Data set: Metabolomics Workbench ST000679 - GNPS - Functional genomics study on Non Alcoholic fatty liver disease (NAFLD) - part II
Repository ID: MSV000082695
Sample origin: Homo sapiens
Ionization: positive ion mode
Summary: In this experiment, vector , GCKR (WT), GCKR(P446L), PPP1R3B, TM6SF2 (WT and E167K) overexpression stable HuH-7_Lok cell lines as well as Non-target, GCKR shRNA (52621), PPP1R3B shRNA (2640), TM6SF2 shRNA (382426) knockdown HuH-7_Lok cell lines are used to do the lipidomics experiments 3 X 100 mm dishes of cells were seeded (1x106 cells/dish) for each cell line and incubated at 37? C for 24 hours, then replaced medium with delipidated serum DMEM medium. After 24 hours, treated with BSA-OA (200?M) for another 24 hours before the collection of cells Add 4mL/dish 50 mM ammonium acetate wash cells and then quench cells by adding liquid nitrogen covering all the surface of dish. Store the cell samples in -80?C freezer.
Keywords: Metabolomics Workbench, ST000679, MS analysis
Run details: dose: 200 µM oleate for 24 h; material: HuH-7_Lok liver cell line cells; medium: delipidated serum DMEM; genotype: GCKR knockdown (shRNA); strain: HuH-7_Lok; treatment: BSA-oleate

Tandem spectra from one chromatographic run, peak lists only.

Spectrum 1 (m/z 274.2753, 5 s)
{57.073, 2}, {59.066, 3}, {74.062, 1}, {88.079, 2}, {88.113, 3}, {106.082, 2}, {112.984, 2}, {123.083, 3}, {154.012, 1}, {172.115, 2}, {172.980, 2}, {173.128, 7}, {203.173, 2}, {211.125, 2}, {214.017, 1}, {215.144, 4}, {221.154, 3}, {232.139, 1}, {239.126, 2}, {239.168, 9}, {256.268, 11}, {257.127, 1}, {257.146, 1}, {257.163, 3}, {257.213, 3}, {257.240, 3}, {257.264, 2}, {274.276, 100}

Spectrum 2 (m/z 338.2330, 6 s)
{59.062, 100}, {60.061, 7}, {60.067, 10}, {60.082, 15}, {81.071, 3}, {84.079, 5}, {101.060, 4}, {127.093, 3}, {149.029, 8}, {237.121, 4}, {255.128, 5}, {255.146, 3}, {279.098, 5}, {279.153, 3}, {279.167, 3}, {280.103, 5}, {289.171, 3}, {303.236, 4}, {321.194, 3}

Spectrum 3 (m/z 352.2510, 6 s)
{59.063, 13}, {74.097, 100}, {124.046, 2}, {198.119, 3}, {260.170, 5}, {279.095, 17}, {289.205, 7}, {310.153, 4}, {310.173, 6}, {317.177, 4}, {334.210, 6}, {335.223, 6}, {335.269, 31}

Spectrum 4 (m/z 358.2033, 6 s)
{91.056, 4}, {152.062, 3}, {165.066, 2}, {229.041, 3}, {233.037, 3}, {247.053, 4}, {256.965, 60}, {265.064, 3}, {297.993, 5}, {313.150, 3}, {341.093, 100}, {341.156, 3}, {341.236, 5}, {358.200, 19}

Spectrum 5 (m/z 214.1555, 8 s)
{77.035, 3}, {84.081, 5}, {85.039, 14}, {102.090, 4}, {105.071, 3}, {112.963, 5}, {113.031, 51}, {113.947, 10}, {127.082, 38}, {129.011, 3}, {130.047, 6}, {130.093, 4}, {130.973, 4}, {131.076, 9}, {154.972, 8}, {155.075, 47}, {158.018, 3}, {172.055, 5}, {172.103, 9}, {172.138, 9}, {172.982, 21}, {179.057, 4}, {179.101, 3}, {196.123, 3}, {196.136, 3}, {197.083, 4}, {197.122, 100}, {197.149, 5}

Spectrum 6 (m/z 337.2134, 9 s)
{59.062, 100}, {216.951, 2}, {279.091, 6}, {337.212, 62}

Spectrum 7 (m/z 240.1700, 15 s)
{84.079, 9}, {85.038, 43}, {98.973, 17}, {106.035, 2}, {127.083, 100}, {138.962, 4}, {139.049, 3}, {139.081, 6}, {149.019, 9}, {153.095, 3}, {155.114, 6}, {156.043, 3}, {157.090, 4}, {157.969, 6}, {158.006, 31}, {163.069, 3}, {164.073, 7}, {177.049, 4}, {180.972, 34}, {182.122, 2}, {195.118, 7}, {198.082, 17}, {198.117, 8}, {198.152, 4}, {199.031, 6}, {205.102, 3}, {223.111, 11}, {223.150, 7}

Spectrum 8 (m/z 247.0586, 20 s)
{57.034, 2}, {80.972, 7}, {98.982, 100}, {155.006, 5}, {159.086, 3}, {173.015, 87}, {188.064, 3}, {201.097, 2}

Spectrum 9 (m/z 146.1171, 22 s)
{58.070, 3}, {60.083, 7}, {64.017, 2}, {72.080, 3}, {72.088, 3}, {87.046, 22}, {104.992, 100}, {146.118, 73}

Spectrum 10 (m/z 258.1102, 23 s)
{86.098, 4}, {93.942, 2}, {98.986, 2}, {104.107, 28}, {125.000, 16}, {160.032, 8}, {166.063, 3}, {176.007, 100}, {176.065, 11}, {181.962, 3}, {184.073, 9}, {217.069, 4}, {258.107, 81}

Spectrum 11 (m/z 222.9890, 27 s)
{77.035, 3}, {85.065, 1}, {88.021, 2}, {91.053, 2}, {97.064, 2}, {105.069, 4}, {121.029, 8}, {121.101, 2}, {134.028, 3}, {136.942, 4}, {138.937, 1}, {139.030, 3}, {140.936, 14}, {140.951, 3}, {149.022, 36}, {164.113, 1}, {165.132, 3}, {177.049, 8}, {182.075, 2}, {194.122, 3}, {204.979, 2}, {205.092, 2}, {205.113, 3}, {206.150, 2}, {222.986, 100}

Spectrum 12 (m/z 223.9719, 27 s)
{59.051, 8}, {73.066, 59}, {117.090, 4}, {131.106, 27}, {189.148, 3}, {206.948, 2}, {207.159, 100}, {223.972, 36}

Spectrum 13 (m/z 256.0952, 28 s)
{59.053, 5}, {77.040, 4}, {105.035, 33}, {112.897, 3}, {113.949, 2}, {114.888, 3}, {117.090, 2}, {127.087, 2}, {154.980, 3}, {161.130, 4}, {163.075, 100}, {174.008, 3}, {180.005, 7}, {181.959, 8}, {182.088, 3}, {197.023, 12}, {203.113, 4}, {221.118, 4}, {221.144, 4}, {238.182, 9}, {239.130, 55}, {239.163, 7}, {256.095, 44}

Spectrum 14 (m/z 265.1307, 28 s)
{81.046, 8}, {113.027, 2}, {122.071, 100}, {126.033, 3}, {144.047, 41}, {149.022, 7}, {166.951, 28}

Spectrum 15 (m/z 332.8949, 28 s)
{123.057, 2}, {136.063, 3}, {136.940, 100}, {168.948, 3}, {180.000, 2}, {188.943, 3}, {234.917, 87}, {235.062, 2}, {251.020, 4}, {251.102, 2}, {332.895, 36}

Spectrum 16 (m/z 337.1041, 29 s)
{59.063, 7}, {112.894, 1}, {136.938, 2}, {138.939, 2}, {178.876, 1}, {180.005, 1}, {183.112, 2}, {195.975, 1}, {236.914, 3}, {238.907, 3}, {238.997, 1}, {239.068, 1}, {255.023, 2}, {255.065, 2}, {255.099, 5}, {255.142, 1}, {261.926, 2}, {264.210, 3}, {276.940, 2}, {277.065, 2}, {277.113, 2}, {277.189, 2}, {279.037, 2}, {279.090, 1}, {279.149, 2}, {292.884, 2}, {319.076, 2}, {337.107, 100}

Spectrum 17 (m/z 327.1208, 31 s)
{77.041, 1}, {88.114, 1}, {98.984, 4}, {120.084, 1}, {152.061, 3}, {153.036, 1}, {153.065, 1}, {155.080, 2}, {168.061, 1}, {174.989, 3}, {180.053, 2}, {195.140, 1}, {197.055, 3}, {207.995, 2}, {215.028, 4}, {223.140, 1}, {229.141, 11}, {233.028, 1}, {245.115, 5}, {250.999, 7}, {253.083, 3}, {292.115, 1}, {292.157, 3}, {309.160, 3}, {309.201, 1}, {310.222, 3}, {310.238, 5}, {327.125, 100}

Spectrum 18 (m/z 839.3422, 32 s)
{425.135, 41}, {453.167, 100}, {839.340, 14}

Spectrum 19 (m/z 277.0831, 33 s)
{69.070, 1}, {84.082, 2}, {98.974, 1}, {99.082, 1}, {112.896, 1}, {123.087, 1}, {130.084, 1}, {149.019, 1}, {157.019, 1}, {157.049, 2}, {165.089, 1}, {174.137, 1}, {179.102, 1}, {213.126, 2}, {216.925, 1}, {216.985, 1}, {217.044, 2}, {231.082, 2}, {235.157, 1}, {235.176, 1}, {236.099, 1}, {242.188, 1}, {259.132, 2}, {259.156, 2}, {260.196, 1}, {277.083, 100}

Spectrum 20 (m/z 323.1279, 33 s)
{59.068, 2}, {104.991, 5}, {107.086, 2}, {115.060, 2}, {135.084, 4}, {136.974, 4}, {137.058, 2}, {151.111, 2}, {159.118, 4}, {165.129, 4}, {177.119, 2}, {180.108, 3}, {203.183, 3}, {206.064, 3}, {239.157, 2}, {240.081, 18}, {240.140, 2}, {240.155, 6}, {241.121, 5}, {241.184, 11}, {262.982, 21}, {263.056, 1}, {263.112, 4}, {278.993, 11}, {305.188, 3}, {305.254, 5}, {306.198, 4}, {323.125, 100}

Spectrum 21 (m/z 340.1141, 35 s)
{88.112, 3}, {102.090, 2}, {122.025, 2}, {161.100, 3}, {210.227, 2}, {219.172, 18}, {241.201, 4}, {273.182, 2}, {275.108, 2}, {279.983, 3}, {280.217, 2}, {282.162, 4}, {287.108, 5}, {302.287, 7}, {304.231, 2}, {305.120, 10}, {305.159, 4}, {305.177, 4}, {305.206, 4}, {322.155, 7}, {322.258, 2}, {323.129, 13}, {323.178, 4}, {323.197, 3}, {323.219, 2}, {323.243, 4}, {323.289, 2}, {340.116, 100}

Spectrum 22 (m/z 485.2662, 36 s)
{69.050, 1}, {71.062, 34}, {99.092, 1}, {283.184, 1}, {284.177, 1}, {387.193, 1}, {425.138, 2}, {450.353, 2}, {485.266, 100}

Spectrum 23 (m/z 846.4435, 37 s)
{119.086, 12}, {135.080, 4}, {281.138, 8}, {295.117, 2}, {397.201, 3}, {415.211, 100}, {432.238, 52}, {846.444, 24}

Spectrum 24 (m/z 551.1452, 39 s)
{453.167, 100}, {551.142, 12}

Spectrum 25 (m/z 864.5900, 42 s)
{281.142, 22}, {282.140, 9}, {297.130, 20}, {298.148, 9}, {299.139, 15}, {415.212, 100}, {416.213, 80}, {417.218, 56}, {431.214, 21}, {432.235, 69}, {433.199, 9}, {433.230, 20}, {433.247, 24}, {434.241, 20}, {434.262, 8}, {437.200, 16}, {448.237, 11}, {449.187, 15}, {449.235, 39}, {450.182, 43}, {450.231, 15}, {450.268, 45}, {450.314, 8}, {453.169, 100}, {454.187, 11}, {591.514, 18}, {679.581, 8}, {864.585, 28}

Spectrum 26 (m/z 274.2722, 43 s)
{170.190, 1}, {173.129, 1}, {185.131, 1}, {186.126, 1}, {203.178, 1}, {212.238, 43}, {221.190, 1}, {228.177, 2}, {239.199, 3}, {256.268, 1}, {257.160, 3}, {257.211, 1}, {274.274, 100}

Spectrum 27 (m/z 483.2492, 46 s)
{59.068, 1}, {69.046, 19}, {97.078, 2}, {119.086, 11}, {135.082, 3}, {281.139, 3}, {283.182, 1}, {288.160, 1}, {314.136, 1}, {378.945, 1}, {397.212, 1}, {415.210, 25}, {423.216, 3}, {425.149, 2}, {437.276, 1}, {466.174, 1}, {466.255, 1}, {466.284, 1}, {466.323, 1}, {466.340, 4}, {466.367, 1}, {481.664, 1}, {483.250, 100}

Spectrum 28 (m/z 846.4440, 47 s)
{119.086, 8}, {135.081, 2}, {281.139, 6}, {415.212, 100}, {432.239, 33}, {846.443, 20}

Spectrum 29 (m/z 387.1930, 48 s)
{83.050, 4}, {175.014, 30}, {227.046, 3}, {231.077, 4}, {257.057, 2}, {258.061, 3}, {275.067, 7}, {313.121, 15}, {314.122, 40}, {331.130, 81}, {334.286, 2}, {370.186, 57}, {387.195, 100}

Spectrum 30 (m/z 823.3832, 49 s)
{408.306, 4}, {409.170, 25}, {409.305, 4}, {437.193, 100}, {438.197, 2}, {453.168, 14}, {454.172, 10}, {455.169, 19}, {823.378, 71}
